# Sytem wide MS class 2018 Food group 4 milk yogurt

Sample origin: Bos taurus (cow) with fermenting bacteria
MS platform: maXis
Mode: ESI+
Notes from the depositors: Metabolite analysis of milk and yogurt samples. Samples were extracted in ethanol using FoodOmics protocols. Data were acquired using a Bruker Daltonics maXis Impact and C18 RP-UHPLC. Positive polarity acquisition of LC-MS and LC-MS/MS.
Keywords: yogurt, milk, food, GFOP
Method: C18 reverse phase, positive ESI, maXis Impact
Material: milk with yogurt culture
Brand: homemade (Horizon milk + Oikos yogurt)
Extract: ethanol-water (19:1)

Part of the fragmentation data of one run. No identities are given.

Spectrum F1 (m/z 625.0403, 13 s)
622.0287 999
623.0297 190
540.0051 152
362.0953 146
280.0930 84
558.0148 70
477.9875 64
463.0682 49
343.0220 47
475.9957 47
365.1041 46
373.0309 45
393.9697 41
413.9768 40
305.0706 33
455.9846 32
331.9500 24
324.0456 23
221.0161 23
415.9681 22
322.0168 21
313.0088 21
351.9601 19
138.0555 17
374.0403 16
263.0595 15
541.0112 15
245.0539 14
353.0957 14
353.9543 13
403.0454 13
349.9609 13
363.1017 12
381.0803 12
478.9932 12
290.9284 12

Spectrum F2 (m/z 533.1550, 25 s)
362.0959 999
272.0657 446
353.0916 420
191.0402 395
263.0594 271
200.0442 207
281.0711 204
344.0872 128
279.0368 112
321.0500 108
354.0945 95
363.0986 84
381.0712 64
251.0614 64
182.0301 53
261.0294 53
209.0462 52
170.0329 42
323.0788 42
242.0511 40
332.0826 39

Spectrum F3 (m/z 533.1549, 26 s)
362.0980 999
272.0668 505
191.0397 457
200.0432 401
263.0576 284
353.0894 261
281.0688 246
363.0950 176
279.0401 131
321.0450 127
344.0868 114
182.0342 92
381.0715 88
332.0865 62
170.0339 61
273.0723 50
264.0613 46
322.0594 43
97.0269 43
261.0244 39

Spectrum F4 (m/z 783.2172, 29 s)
163.0599 999
622.0289 839
325.1131 245
145.0502 185
343.1228 138
623.0319 94
365.1046 80
362.0950 73
164.0633 70
85.0316 60
127.0411 52
164.1084 51
326.1178 47

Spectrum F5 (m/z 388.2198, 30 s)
143.0816 999
214.1187 279
115.0875 277
175.1077 172
169.0961 102
104.0725 92
285.1554 50
215.1258 44
141.1021 40
144.0841 37
148.0590 37

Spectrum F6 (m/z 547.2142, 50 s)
188.0708 999
365.1064 436
205.0979 277
146.0613 183
189.0754 66
144.0758 55
366.1065 55
159.0899 51

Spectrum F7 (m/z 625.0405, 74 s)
622.0290 999
623.0323 171
540.0054 113
477.9897 45
558.0159 43
475.9953 26
393.9711 24
455.9884 17
541.0090 16
415.9722 15
413.9756 14
331.9538 12
351.9602 11

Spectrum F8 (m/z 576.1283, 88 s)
254.0325 999
415.0814 843
236.0223 396
210.0433 370
397.0714 352
416.0848 273
345.1120 271
272.0424 256
327.1031 240
228.0543 238
192.0320 203
218.0120 164
371.0899 138
174.0242 118
255.0360 109
105.0359 99
398.0747 79
237.0275 77
353.0814 67
328.1011 64
180.0646 61
471.0385 58
309.0904 57
358.0586 56
219.0169 50
453.0364 45
211.0479 36
273.0467 35
224.0246 31
417.0924 31
510.0546 30
277.0006 30
346.1106 29
365.0994 28

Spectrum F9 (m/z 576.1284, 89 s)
254.0335 999
415.0815 747
236.0221 439
210.0445 412
397.0714 346
327.1011 269
272.0428 257
345.1125 247
228.0527 215
218.0118 190
416.0853 190
105.0338 155
192.0331 140
255.0358 125
371.0895 116
398.0762 100
180.0666 80
174.0231 68
358.0610 68
510.0531 61
328.1020 55
211.0449 54
471.0413 54
346.1140 46
219.0171 44
276.9938 43
353.0836 38
454.0290 37
309.0901 34
453.0329 34
237.0248 32
417.0821 27
278.0098 26

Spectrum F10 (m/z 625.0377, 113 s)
622.0289 999
623.0317 170
540.0058 108
477.9893 40
558.0160 38
475.9922 29
393.9704 25
455.9857 21
413.9754 19
415.9740 16
331.9530 15
541.0080 14
351.9606 13

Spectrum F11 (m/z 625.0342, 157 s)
622.0289 999
623.0317 172
540.0066 112
558.0178 42
477.9888 41
475.9930 27
393.9692 23
455.9875 20
415.9719 18
413.9779 15
541.0087 13
331.9530 11
351.9600 10

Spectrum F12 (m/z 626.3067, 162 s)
623.0319 999
624.0338 230
541.0081 105
559.0204 44
622.0311 39
456.9918 25
477.9914 24
542.0131 23
540.0059 23
416.9721 22
394.9693 20
476.9952 20
478.9969 18
384.2729 17
393.9676 17
331.9558 15
558.0124 15
413.9729 12
414.9821 12
289.9418 10
560.0169 10

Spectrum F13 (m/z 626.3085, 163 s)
623.0317 999
624.0323 289
541.0077 130
622.0331 77
478.9905 57
540.0073 46
559.0168 43
384.2708 33
477.9875 32
542.0090 31
394.9718 24
476.9951 23
415.9722 22
352.9466 20
558.0106 17
560.0240 17
393.9751 16
455.9871 15
291.9403 13
351.9674 13
456.9883 13
416.9812 13
245.9341 12
475.9925 12
512.3300 12
331.9604 12
269.9370 12
413.9761 11
241.0806 11
333.9500 11
204.9755 11
287.9484 11

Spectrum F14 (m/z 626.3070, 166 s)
623.0322 999
624.0341 285
541.0089 131
622.0282 70
384.2733 56
559.0202 53
478.9906 46
540.0074 37
542.0076 36
477.9916 27
476.9956 23
512.3276 22
415.9727 19
414.9760 19
393.9688 18
413.9760 18
331.9525 18
456.9890 16
329.9591 16
475.9948 15
351.9614 15
394.9823 15
479.9927 15
269.9400 14
455.9883 14
241.0809 12
367.2454 12
84.0450 12
204.9731 12
352.9419 12
385.2706 11
395.9762 11
369.1451 11
560.0192 11
513.3321 10

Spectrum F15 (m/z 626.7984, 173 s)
624.0338 999
623.0294 523
625.0389 118
385.2592 105
542.0101 97
541.0046 94
393.9722 62
477.9937 58
175.1178 56
478.9906 49
622.0274 49
560.0151 44
559.0229 42
331.9501 35
213.0890 33

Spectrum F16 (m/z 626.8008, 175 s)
624.0339 999
623.0301 432
625.0353 101
542.0087 92
385.2547 91
541.0037 70
559.0244 63
477.9923 57
622.0281 51
513.3127 50
479.0010 44
213.0862 35
395.9721 35
393.9644 34
457.9831 34
623.9656 32

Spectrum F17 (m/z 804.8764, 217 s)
302.1347 999
303.1370 143
155.0826 129
127.0870 69
765.3336 49
644.0214 47
145.0540 47

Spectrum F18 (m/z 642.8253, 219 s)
302.1342 999
303.1371 173
155.0805 139
205.0813 88
528.2782 79
70.0669 53
127.0862 53
629.3283 44
284.1240 37
401.2039 36
148.0620 31
640.3029 29
241.1283 26
492.2631 25
304.1382 24
442.7286 23
399.2413 23
269.1254 23
86.0976 21
500.2822 21
492.7606 19
228.1348 19
511.2512 19
529.2856 19
371.2415 17
443.2295 17
483.2539 17
102.0562 16
259.0927 16
130.0486 15
87.0560 14
286.1426 14
469.7499 13
197.1266 13
206.0868 12
329.1655 12

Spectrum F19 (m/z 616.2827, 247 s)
540.0099 999
477.9944 524
558.0198 392
455.9898 355
393.9724 315
136.0751 287
129.1037 271
331.9490 211
311.9492 181
86.0989 176

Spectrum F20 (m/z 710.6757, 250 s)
226.1190 999
243.1337 617
626.7907 477
468.2471 458
627.2950 428
198.1240 395
675.7784 385
197.1299 345
678.0008 319
339.2011 315
242.1495 281
677.6557 279
214.1559 273
710.6768 264
581.3320 263
169.1348 257
237.0913 248
215.1370 230
110.0726 213
115.0863 203
680.4053 200
438.2699 199
676.2787 182
678.3419 176
101.0726 168
212.1025 168
644.9987 167
627.7917 165
227.1211 163
356.2206 162
70.0671 161
371.1901 161
374.1464 161
676.7817 161
225.1244 160
86.0990 154

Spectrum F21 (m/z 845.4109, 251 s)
183.1491 999
845.4113 894
415.2334 620
211.1438 543
318.1808 176
205.0977 168
416.2354 164
188.0706 140
184.1515 111
268.1636 107
743.3658 78
70.0674 77
743.8632 73
212.1462 72
484.2415 72
355.1960 66
159.0924 66
729.3693 59
546.2759 51
677.8252 50
598.2858 48
744.3696 46
678.3260 42
686.8275 41
129.1010 41
319.1842 39
600.2959 37
612.2977 36
729.8732 36
814.3564 34
621.3039 33
836.9027 32
86.0981 32
687.3249 32
342.1881 31
600.8018 31

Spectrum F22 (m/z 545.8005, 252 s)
217.1347 999
227.1026 759
351.2030 659
326.1711 520
120.0816 376
245.1291 311
204.1348 291
70.0669 270
143.1163 243
199.1075 232
450.2703 220
218.1355 198
130.0857 133
327.1731 133
374.1720 132
129.1034 128
147.1122 125
473.2427 120
72.0832 115
219.1479 111
338.6866 110
121.0850 105
228.1030 102
445.2441 102
460.7439 102
471.2212 85
298.1759 83
141.1037 82
352.2019 69
474.2411 66
247.1469 64
375.1731 63
171.1134 60
461.2547 57
144.1228 48
246.1296 48

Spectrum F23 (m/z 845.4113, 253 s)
183.1495 999
845.4102 744
415.2325 734
211.1445 679
205.0989 198
188.0710 195
318.1806 181
416.2321 172
743.3668 157
268.1656 147
184.1509 104
546.2739 95
159.0886 91
743.8650 82
212.1464 77
86.0978 75
70.0673 73
621.2992 70
355.1956 65
129.1019 64
206.1031 61
484.2359 61
388.1476 60
104.0536 60
258.1463 58
729.3717 56
417.2381 56
327.2014 53
677.8270 52
672.8256 51
734.8730 51
553.2588 50
668.8417 50
274.0984 47
601.3046 47
687.3208 47

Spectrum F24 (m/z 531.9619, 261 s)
120.0814 999
219.1504 511
217.1341 283
227.1034 278
129.1013 213
199.1099 197
186.1236 175
247.1446 155
169.0969 153
121.0852 144
141.1012 144
240.1367 138
326.1731 119
245.1292 101
70.0666 95
517.2955 94
220.1508 71
246.1787 68
516.7817 57
445.2462 53
103.0558 51
72.0859 50
316.1665 50
327.1739 50
229.1591 49
385.0490 44
315.1696 42
462.2358 42
298.1684 40
357.2094 39
248.1487 38
517.8004 38
333.1952 37
473.2357 36
374.1696 36
228.1048 35

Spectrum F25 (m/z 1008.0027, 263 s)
1008.0016 999
415.2342 466
211.1437 223
183.1491 159
325.1879 136
416.2374 115
212.1040 112
535.3242 69
546.2737 60
950.9632 58
845.4160 55
951.4641 47
318.1768 47
205.0961 46
309.1548 41
905.9545 40
905.4529 39
507.3315 37
845.9109 36
422.2451 35
212.1470 33
184.1530 29
998.9959 29
188.0702 29
848.9180 27
902.4189 27
547.2803 26
70.0665 26
800.3901 26
536.3320 24
592.3469 24
326.1915 24
308.1616 24
394.2427 24
725.8692 23
129.1023 23

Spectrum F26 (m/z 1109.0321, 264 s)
415.2337 999
1109.0322 688
212.1030 617
950.9585 452
951.4614 402
211.1439 374
416.2371 266
183.1495 257
951.9628 223
422.2404 150
318.1792 139
845.4092 139
309.1576 131
845.9127 131
527.2439 122
316.1508 120
546.2740 120
184.1086 115
413.2047 113
737.3810 99
952.4647 91
86.0983 79
1006.4880 79
213.1049 74
1007.4938 72
394.2474 64
624.2985 64
325.1851 64
205.0959 60
423.2444 56
846.4168 55
510.2267 53
203.0663 53
1007.9998 48
354.1678 48
848.9167 48

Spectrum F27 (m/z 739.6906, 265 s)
188.0704 999
212.1023 574
205.0971 473
211.1450 320
183.1495 311
415.2340 304
146.0590 189
159.0925 162
86.0981 141
189.0738 133
203.0663 128
184.1087 110
167.0811 105
213.1094 91
394.2462 86
309.1550 85
184.1485 84
316.1487 80
678.3283 76
422.2400 72
132.0819 72
416.2392 70
423.2402 69
175.0701 67
195.0758 57
318.1771 57
206.0977 56
102.0575 54
268.1651 52
129.1004 52
354.1688 49
413.2077 48
310.1485 48
669.8172 48
203.1007 47
598.2980 46

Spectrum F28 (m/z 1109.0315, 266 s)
415.2344 999
212.1021 340
1109.0283 340
951.4600 339
951.9647 218
950.9690 215
211.1479 210
183.1483 191
316.1510 174
422.2368 166
274.0908 149
546.2740 142
413.2025 128
300.1923 126
416.2356 125
70.0670 108
229.1548 103
845.9088 99
527.2444 95
952.4681 94
737.3738 90
184.1062 85
845.4102 85
624.2949 78
946.4782 75
625.3078 73
318.1774 69
136.0770 67
292.1025 67
213.1060 66
695.3372 66
495.1818 65
126.0553 62
759.8898 62
204.0851 58
1006.9874 58

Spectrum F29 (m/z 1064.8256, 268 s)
983.5134 999
415.2339 676
300.1916 674
951.4592 513
211.1446 506
503.2943 484
984.5120 471
284.1243 420
950.9572 337
212.1014 332
402.2465 289
951.9625 262
884.4525 246
183.1488 220
397.2116 211
416.2383 207
703.4112 196
633.8210 190
955.5170 180
634.3175 158
201.1244 141
246.1434 137
625.3167 131
845.9204 130
985.5131 128
952.4606 127
690.3560 121
318.1816 116
832.4441 114
504.2977 113
690.8613 113
885.4457 110
229.1198 107
496.2821 101
845.4063 100
301.1949 99

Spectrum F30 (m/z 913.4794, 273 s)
300.1920 999
284.1230 407
211.1429 299
185.1284 254
183.1491 245
157.1350 240
843.4426 184
913.4788 177
397.2119 176
625.3191 176
690.8712 128
348.1809 120
844.4422 118
86.0974 116
301.1908 112
413.2387 110
342.2025 101
203.1387 95
219.1323 93
229.1171 93
804.9114 77
298.2183 70
690.3625 69
201.1227 67
429.2281 63
496.2830 63
804.4230 63
369.2137 62
770.4210 62
110.0704 61
285.1311 59
155.0796 59
442.7296 58
676.3507 58
132.1014 56
657.3156 56
